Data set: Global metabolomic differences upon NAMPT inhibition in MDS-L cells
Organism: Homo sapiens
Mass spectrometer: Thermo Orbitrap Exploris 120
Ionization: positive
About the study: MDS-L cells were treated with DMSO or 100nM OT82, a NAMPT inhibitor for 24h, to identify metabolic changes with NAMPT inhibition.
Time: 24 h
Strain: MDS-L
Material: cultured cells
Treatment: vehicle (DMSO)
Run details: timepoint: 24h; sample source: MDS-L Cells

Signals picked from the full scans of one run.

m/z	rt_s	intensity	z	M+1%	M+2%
90.507	2	8.8e5	-	-	-
141.959	3	8.0e6	1	3	-
159.969	3	3.2e6	1	4	-
223.988	3	6.0e5	1	7	-
139.963	3	5.1e5	-	-	-
118.528	4	1.4e6	-	-	-
98.014	4	8.6e5	-	-	-
89.507	4	2.1e7	-	-	-
99.014	4	2.5e6	-	-	-
87.004	4	2.4e6	-	-	-
97.515	4	2.3e6	-	-	-
77.999	4	2.0e6	-	-	-
131.974	4	1.6e6	1	3	5
90.009	4	1.4e6	-	-	-
88.509	4	1.2e6	-	-	-
68.993	4	8.6e5	-	-	-
287.889	4	8.1e5	-	-	-
98.512	4	3.8e7	-	-	-
110.020	4	7.2e6	-	-	-
182.985	4	6.9e6	1	3	-
113.964	4	6.8e6	1	2	-
99.013	4	9.2e5	-	-	-
154.990	5	2.4e6	1	3	-
112.528	5	7.6e5	-	-	-
110.522	5	7.0e5	-	-	-
68.993	7	5.4e5	-	-	-
90.507	8	9.7e5	-	-	-
90.507	15	8.0e5	-	-	-
205.438	34	5.4e5	3	22	-
99.014	34	9.6e5	-	-	-
73.532	35	3.4e6	-	-	-
83.536	35	2.0e6	-	-	-
229.099	35	5.2e5	3	24	-
82.537	35	1.3e7	1	1	-
83.038	35	1.6e6	-	-	-
151.035	35	1.5e6	1	6	15
128.019	35	7.5e5	1	3	13
94.045	35	3.0e6	1	1	-
71.029	35	1.3e6	-	-	-
83.039	35	6.6e5	-	-	-
304.894	36	5.6e5	-	-	-
272.944	37	7.9e5	-	-	-
146.165	37	1.2e7	1	8	-
906.826	37	8.3e6	1	13	4
668.870	37	7.4e6	1	8	-
736.858	37	6.9e6	1	12	-
804.845	37	5.4e6	1	13	-
203.223	37	4.4e6	1	9	-
872.832	37	3.8e6	1	13	-
600.883	37	3.4e6	1	8	-
940.820	37	2.5e6	1	18	-
974.814	37	2.2e6	-	-	-
676.857	37	2.0e6	1	19	-
703.366	37	1.7e6	2	129	-
846.826	37	1.7e6	1	29	-
771.353	37	1.6e6	2	124	-
880.819	37	1.5e6	1	22	-
669.372	37	1.4e6	2	45	-
635.378	37	1.4e6	-	-	-
805.347	37	1.3e6	2	53	-
839.340	37	1.3e6	2	130	-
873.334	37	1.1e6	1	16	-
907.328	37	9.5e5	2	117	-
941.322	37	6.5e5	2	69	-
601.384	37	6.1e5	2	44	-
779.340	37	5.5e5	2	72	-
711.353	37	5.4e5	2	76	-
226.951	38	1.1e8	1	3	1
90.977	38	3.3e7	1	1	-
430.914	38	3.1e7	1	7	2
362.926	38	2.7e7	1	6	2
158.964	38	2.4e7	-	-	-
702.864	38	2.1e7	1	10	3
634.876	38	2.1e7	1	9	3
498.901	38	2.1e7	1	8	3
566.889	38	1.9e7	1	9	3
770.851	38	1.6e7	1	12	3
838.839	38	1.3e7	1	13	4
294.939	38	8.7e6	1	4	2
242.925	38	7.6e6	1	3	8
425.215	38	3.9e6	1	20	3
378.900	38	3.1e6	-	-	-
446.888	38	3.0e6	1	6	6
710.851	38	2.7e6	1	15	-
744.845	38	2.7e6	1	14	-
778.838	38	2.4e6	1	16	-
812.832	38	2.1e6	1	19	-
514.875	38	2.0e6	1	10	-
582.863	38	1.9e6	1	6	-
650.851	38	1.7e6	-	-	-
737.359	38	1.6e6	2	52	-
718.838	38	1.4e6	1	14	-
642.863	38	1.4e6	1	15	-
786.825	38	1.4e6	1	14	7
914.813	38	1.3e6	1	22	-
310.913	38	1.3e6	-	-	-
854.813	38	1.1e6	1	15	-
948.807	38	9.0e5	1	28	-
174.938	38	8.4e5	-	-	-
608.869	38	8.3e5	-	-	-
922.800	38	6.9e5	1	19	-
106.951	38	5.7e5	-	-	-
745.347	38	5.3e5	2	71	-
798.799	38	3.1e6	-	-	-
232.917	38	8.9e6	-	-	-
300.905	38	8.1e6	-	-	-
322.887	38	7.5e6	-	-	-
436.880	38	7.2e6	-	-	-
254.899	38	4.7e6	-	-	-
594.837	38	4.5e6	-	-	-
368.892	38	4.3e6	-	-	-
390.874	38	1.8e6	-	-	-
284.889	38	1.3e6	-	-	-
352.876	38	1.1e6	-	-	-
248.891	38	8.9e5	-	-	-
278.923	38	6.1e5	-	-	-
186.912	38	6.0e5	-	-	-
352.898	39	7.2e6	-	-	-
420.885	39	6.9e6	-	-	-
312.858	39	2.7e6	-	-	-
624.848	39	2.0e6	-	-	-
284.910	39	1.9e6	-	-	-
216.923	39	3.5e7	-	-	-
218.920	39	1.2e7	-	-	-
342.869	39	4.1e6	-	-	-
410.856	39	3.8e6	-	-	-
400.827	39	3.7e6	-	-	-
232.897	39	3.3e6	-	-	-
402.825	39	3.2e6	-	-	-
274.881	39	3.0e6	-	-	-
344.866	39	2.7e6	-	-	-
290.876	39	2.1e6	-	-	-
175.119	39	1.8e6	-	-	-
219.083	39	1.8e6	-	-	-
244.871	39	1.6e6	-	-	-
228.037	39	1.2e6	-	-	-
234.894	39	1.1e6	-	-	-
197.101	39	8.8e5	-	-	-
129.139	39	8.1e5	-	-	-
292.873	39	7.1e5	-	-	-
296.025	39	5.9e5	-	-	-
348.835	39	5.5e5	-	-	-
206.894	39	9.4e6	-	-	-
208.891	39	6.3e6	-	-	-
392.796	39	3.2e6	-	-	-
390.799	39	2.4e6	-	-	-
334.837	39	2.4e6	-	-	-
332.840	39	2.3e6	-	-	-
460.783	39	2.0e6	-	-	-
276.878	39	1.8e6	-	-	-
458.786	39	1.5e6	-	-	-
148.935	39	1.4e6	-	-	-
302.829	39	1.3e6	-	-	-
518.742	39	1.2e6	-	-	-
158.165	39	1.1e6	-	-	-
210.888	39	1.0e6	-	-	-
406.793	39	8.1e5	-	-	-
304.826	39	7.6e5	-	-	-
466.749	39	6.6e5	-	-	-
408.790	39	6.5e5	-	-	-
464.752	39	5.6e5	-	-	-
206.055	39	7.7e6	1	5	-
264.853	39	4.3e6	-	-	-
266.850	39	4.2e6	-	-	-
324.808	39	3.7e6	-	-	-
382.767	39	3.6e6	-	-	-
322.811	39	2.9e6	-	-	-
440.726	39	2.4e6	-	-	-
384.764	39	2.3e6	-	-	-
380.770	39	2.2e6	-	-	-
442.723	39	2.0e6	-	-	-
326.805	39	1.8e6	-	-	-
500.681	39	1.4e6	-	-	-
498.684	39	1.4e6	-	-	-
268.847	39	1.4e6	-	-	-
222.868	39	1.3e6	-	-	-
438.728	39	1.2e6	-	-	-
224.865	39	1.0e6	-	-	-
398.741	39	8.9e5	-	-	-
444.720	39	8.1e5	-	-	-
502.678	39	7.1e5	-	-	-
340.782	39	6.8e5	-	-	-
386.761	39	6.7e5	-	-	-
496.687	39	6.7e5	-	-	-
456.700	39	6.5e5	-	-	-
400.738	39	6.1e5	-	-	-
396.744	39	5.9e5	-	-	-
338.785	39	5.1e5	-	-	-
80.948	40	3.2e7	-	-	-
82.945	40	1.2e7	-	-	-
96.922	40	5.0e6	-	-	-
98.919	40	1.5e6	-	-	-
200.859	40	1.3e6	-	-	-
558.640	40	9.9e5	-	-	-
556.643	40	7.9e5	-	-	-
264.014	40	7.0e5	-	-	-
560.637	40	6.9e5	-	-	-
616.599	40	6.8e5	-	-	-
256.821	40	1.1e7	-	-	-
254.824	40	8.9e6	-	-	-
222.889	40	8.2e6	-	-	-
314.779	40	6.6e6	-	-	-
372.738	40	5.9e6	-	-	-
280.847	40	5.7e6	-	-	-
258.818	40	5.4e6	-	-	-
430.697	40	5.0e6	-	-	-
198.862	40	4.6e6	-	-	-
432.694	40	4.6e6	-	-	-
196.865	40	4.5e6	-	-	-
374.735	40	4.5e6	-	-	-
316.777	40	4.3e6	-	-	-
312.782	40	4.2e6	-	-	-
138.907	40	3.9e6	-	-	-
282.844	40	3.7e6	-	-	-
338.806	40	3.6e6	-	-	-
340.803	40	3.5e6	-	-	-
490.653	40	3.3e6	-	-	-
398.762	40	3.1e6	-	-	-
370.741	40	3.1e6	-	-	-
456.720	40	3.0e6	-	-	-
488.656	40	2.9e6	-	-	-
224.886	40	2.7e6	-	-	-
140.904	40	2.7e6	-	-	-
434.691	40	2.6e6	-	-	-
396.765	40	2.4e6	-	-	-
428.700	40	2.1e6	-	-	-
492.650	40	2.0e6	-	-	-
548.611	40	2.0e6	-	-	-
376.732	40	1.9e6	-	-	-
514.679	40	1.9e6	-	-	-
272.795	40	1.8e6	-	-	-
454.723	40	1.7e6	-	-	-
388.712	40	1.7e6	-	-	-
458.717	40	1.6e6	-	-	-
546.614	40	1.6e6	-	-	-
606.570	40	1.5e6	-	-	-
400.759	40	1.5e6	-	-	-
390.709	40	1.4e6	-	-	-
516.676	40	1.4e6	-	-	-
608.567	40	1.4e6	-	-	-
448.668	40	1.4e6	-	-	-
572.638	40	1.4e6	-	-	-
238.863	40	1.4e6	-	-	-
550.608	40	1.4e6	-	-	-
318.774	40	1.3e6	-	-	-
270.798	40	1.3e6	-	-	-
446.671	40	1.3e6	-	-	-
604.573	40	1.2e6	-	-	-
574.635	40	1.2e6	-	-	-
330.753	40	1.2e6	-	-	-
296.821	40	1.2e6	-	-	-
260.815	40	1.1e6	-	-	-
342.800	40	1.1e6	-	-	-
632.593	40	1.0e6	-	-	-
666.526	40	1.0e6	-	-	-
664.529	40	1.0e6	-	-	-
506.626	40	9.9e5	-	-	-
780.445	40	9.6e5	-	-	-
486.659	40	9.5e5	-	-	-
630.596	40	9.3e5	-	-	-
504.630	40	9.3e5	-	-	-
512.682	40	9.2e5	-	-	-
298.818	40	8.6e5	-	-	-
564.585	40	8.5e5	-	-	-
274.792	40	8.4e5	-	-	-
414.736	40	8.3e5	-	-	-
354.780	40	8.3e5	-	-	-
434.738	40	8.3e5	-	-	-
782.442	40	8.3e5	-	-	-
494.647	40	8.0e5	-	-	-
784.440	40	7.8e5	-	-	-
472.694	40	7.8e5	-	-	-
356.777	40	7.8e5	-	-	-
690.552	40	7.7e5	-	-	-
436.688	40	7.5e5	-	-	-
386.715	40	7.4e5	-	-	-
332.751	40	7.4e5	-	-	-
552.605	40	7.2e5	-	-	-
610.564	40	7.1e5	-	-	-
634.591	40	7.1e5	-	-	-
688.555	40	7.0e5	-	-	-
576.632	40	6.9e5	-	-	-
566.582	40	6.8e5	-	-	-
460.714	40	6.8e5	-	-	-
450.665	40	6.8e5	-	-	-
328.756	40	6.8e5	-	-	-
376.780	40	6.8e5	-	-	-
530.653	40	6.8e5	-	-	-
318.821	40	6.4e5	-	-	-
562.588	40	6.3e5	-	-	-
662.531	40	6.3e5	-	-	-
508.624	40	6.3e5	-	-	-
316.824	40	6.2e5	-	-	-
412.739	40	6.1e5	-	-	-
622.544	40	5.8e5	-	-	-
724.484	40	5.8e5	-	-	-
474.691	40	5.7e5	-	-	-
570.641	40	5.7e5	-	-	-
518.673	40	5.7e5	-	-	-
692.549	40	5.7e5	-	-	-
470.697	40	5.6e5	-	-	-
544.617	40	5.6e5	-	-	-
588.612	40	5.5e5	-	-	-
444.674	40	5.4e5	-	-	-
668.523	40	5.4e5	-	-	-
378.729	40	5.4e5	-	-	-
722.487	40	5.4e5	-	-	-
392.706	40	5.2e5	-	-	-
184.073	40	1.3e7	-	-	-
180.904	40	2.8e6	-	-	-
258.865	40	1.6e6	-	-	-
260.862	40	1.1e6	-	-	-
147.076	40	7.0e5	-	-	-
284.841	40	5.2e5	-	-	-
104.107	40	4.1e7	1	5	-
148.060	40	2.8e6	-	-	-
203.053	40	1.1e6	-	-	-
192.024	40	1.0e6	-	-	-
214.006	40	6.5e5	-	-	-
271.965	40	6.1e5	-	-	-
482.744	40	5.3e5	-	-	-
116.071	41	1.8e7	1	5	-
132.077	41	9.1e6	-	-	-
74.060	41	4.7e6	-	-	-
162.112	41	3.0e6	-	-	-
307.083	41	2.2e6	-	-	-
348.070	41	1.1e6	-	-	-
146.118	41	7.6e5	-	-	-
431.996	41	7.0e5	-	-	-
370.052	41	5.8e5	-	-	-
132.102	41	1.1e7	1	6	-
308.091	41	1.1e7	1	10	4
330.073	41	6.0e6	1	12	-
204.123	41	5.3e6	-	-	-
352.055	41	3.7e6	-	-	-
118.086	41	2.8e6	-	-	-
374.037	41	2.3e6	-	-	-
86.097	41	1.8e6	-	-	-
218.139	41	1.7e6	-	-	-
123.055	41	1.6e6	-	-	-
166.086	41	1.5e6	-	-	-
182.081	41	1.5e6	-	-	-
102.128	41	1.5e6	-	-	-
130.050	41	1.3e6	-	-	-
232.154	41	1.2e6	-	-	-
192.159	41	1.2e6	-	-	-
202.180	41	1.2e6	-	-	-
170.081	41	8.8e5	-	-	-
194.118	41	8.6e5	1	18	-
241.155	41	8.2e5	-	-	-
493.996	41	7.7e5	-	-	-
101.003	41	7.7e5	-	-	-
450.032	41	7.5e5	-	-	-
472.014	41	6.5e5	-	-	-
460.762	41	6.2e5	-	-	-
458.765	41	6.2e5	-	-	-
167.079	41	5.4e5	-	-	-
198.037	41	5.4e5	-	-	-
79.021	42	6.7e7	1	1	4
164.930	42	2.3e7	-	-	-
142.948	42	1.3e7	-	-	-
217.105	42	5.3e6	1	8	-
173.078	42	5.0e6	1	6	-
342.848	42	2.7e6	-	-	-
261.131	42	2.7e6	1	10	-
130.159	42	1.3e6	-	-	-
157.035	42	1.3e6	-	-	-
400.806	42	1.2e6	-	-	-
402.803	42	7.5e5	-	-	-
305.157	42	7.1e5	1	16	-
462.807	42	6.3e5	-	-	-
262.907	42	7.6e6	-	-	-
284.889	42	2.7e6	-	-	-
320.866	42	2.0e6	-	-	-
404.848	42	1.4e6	-	-	-
344.845	42	9.7e5	-	-	-
278.881	42	8.4e5	-	-	-
158.922	42	7.8e5	-	-	-
322.863	42	7.2e5	-	-	-
240.925	42	6.7e5	-	-	-
220.118	42	6.0e5	-	-	-
98.984	42	2.4e7	-	-	-
382.866	42	2.0e6	-	-	-
100.076	42	6.5e5	-	-	-
308.091	48	4.1e6	1	11	4
330.073	48	1.2e6	1	13	3
123.055	49	1.0e6	1	5	-
172.956	49	9.3e5	1	4	-
130.050	49	5.4e5	1	4	-
308.091	53	2.3e6	1	10	4
307.083	54	1.1e6	-	-	-
130.050	54	5.5e5	1	5	-
403.233	56	2.9e6	1	22	-
172.977	56	1.6e6	1	5	-
132.102	60	4.4e6	1	7	-
100.011	60	9.3e5	-	-	-
86.097	60	8.1e5	-	-	-
82.537	65	7.9e5	-	-	-
81.521	69	9.1e5	-	-	-
90.526	72	2.1e6	-	-	-
